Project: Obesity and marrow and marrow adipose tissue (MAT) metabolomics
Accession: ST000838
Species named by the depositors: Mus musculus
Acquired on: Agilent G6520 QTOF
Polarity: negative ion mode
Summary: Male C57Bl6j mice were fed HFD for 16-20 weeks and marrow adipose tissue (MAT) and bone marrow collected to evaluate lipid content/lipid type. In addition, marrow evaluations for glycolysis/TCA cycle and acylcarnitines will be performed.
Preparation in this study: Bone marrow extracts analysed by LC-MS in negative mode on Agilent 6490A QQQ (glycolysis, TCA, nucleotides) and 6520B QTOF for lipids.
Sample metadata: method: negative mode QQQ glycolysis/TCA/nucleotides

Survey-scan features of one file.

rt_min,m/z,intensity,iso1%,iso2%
17.16,415.180,7.9e2,-,-
17.16,544.300,7.8e2,-,-
17.18,421.224,1.3e3,-,-
17.18,531.297,1.2e3,-,-
17.18,460.238,8.9e2,-,-
17.18,332.138,7.9e2,-,-
17.20,256.239,1.8e3,-,-
17.20,475.287,1.1e3,-,-
17.21,117.020,1.8e3,-,-
17.21,329.929,7.9e2,-,-
17.23,236.991,1.1e3,-,-
17.23,195.995,1.1e3,-,-
17.23,193.056,9.6e2,-,-
17.25,136.026,1.8e3,-,-
17.25,196.997,9.5e2,-,-
17.25,281.251,8.6e2,-,-
17.26,194.996,1.2e3,-,-
17.26,139.034,1.1e3,-,-
17.26,332.921,1.1e3,-,-
17.26,71.015,9.9e2,-,-
17.30,502.271,1.2e3,-,-
17.30,317.099,7.9e2,-,-
17.31,390.255,1.1e3,-,-
17.31,446.247,1.1e3,-,-
17.31,445.252,8.8e2,-,-
17.31,476.317,7.6e2,-,-
17.33,460.234,9.9e2,-,-
17.33,435.286,9.4e2,-,-
17.35,253.016,1.2e3,-,-
17.35,259.818,1.1e3,-,-
17.35,233.064,1.1e3,-,-
17.35,341.034,1.1e3,-,-
17.35,208.073,9.8e2,-,-
17.35,605.347,9.4e2,-,-
17.38,621.331,1.0e3,-,-
17.38,156.948,1.0e3,-,-
17.38,516.284,9.1e2,-,-
17.38,545.292,8.7e2,-,-
17.38,514.300,8.6e2,-,-
17.40,326.023,1.5e3,-,-
17.40,348.879,1.0e3,-,-
17.40,134.866,9.8e2,-,-
17.40,214.916,7.7e2,-,-
17.41,365.892,1.7e3,-,-
17.41,532.313,1.1e3,-,-
17.41,164.836,1.0e3,-,-
17.43,291.091,1.5e3,-,-
17.43,445.236,1.1e3,-,-
17.43,195.033,9.3e2,-,-
17.43,275.110,8.9e2,-,-
17.43,401.202,8.6e2,-,-
17.45,329.030,1.4e3,-,-
17.45,408.284,9.7e2,-,-
17.46,253.013,1.2e3,-,-
17.46,389.127,1.0e3,-,-
17.50,446.240,1.4e3,-,-
17.50,248.047,1.3e3,-,-
17.50,270.926,9.9e2,-,-
17.51,806.136,1.0e3,-,-
17.51,663.350,9.4e2,-,-
17.51,275.107,7.9e2,-,-
17.53,449.293,1.6e3,-,-
17.53,617.349,8.7e2,-,-
17.53,331.920,8.2e2,-,-
17.55,276.055,1.0e3,-,-
17.55,699.356,1.0e3,44,-
17.55,519.284,9.4e2,-,-
17.56,338.900,1.3e3,-,-
17.56,765.339,9.1e2,-,-
17.56,476.321,7.8e2,-,-
17.58,502.267,1.3e3,-,-
17.58,419.216,1.2e3,-,-
17.58,134.892,1.0e3,-,-
17.58,317.097,1.0e3,-,-
17.58,475.292,1.0e3,-,-
17.58,276.052,9.7e2,-,-
17.58,289.101,9.2e2,-,-
17.58,288.069,8.8e2,-,-
17.58,506.301,7.8e2,-,-
17.59,332.919,1.5e3,-,-
17.59,531.305,1.3e3,-,-
17.59,673.349,1.2e3,-,-
17.59,316.068,1.0e3,-,-
17.61,329.095,1.3e3,-,-
17.61,435.283,1.2e3,-,-
17.61,581.359,8.8e2,-,-
17.61,544.310,8.6e2,-,-
17.63,390.130,7.6e2,-,-
17.66,460.243,9.7e2,-,-
17.66,419.281,8.0e2,-,-
17.68,546.318,9.6e2,-,-
17.68,458.223,9.4e2,-,-
17.69,119.018,1.4e3,-,-
17.69,331.105,1.4e3,-,-
17.69,346.098,8.2e2,-,-
17.71,473.271,1.5e3,-,-
17.71,531.297,1.3e3,-,-
17.71,418.233,1.1e3,-,-
17.71,475.285,9.4e2,-,-
17.71,506.298,7.7e2,-,-
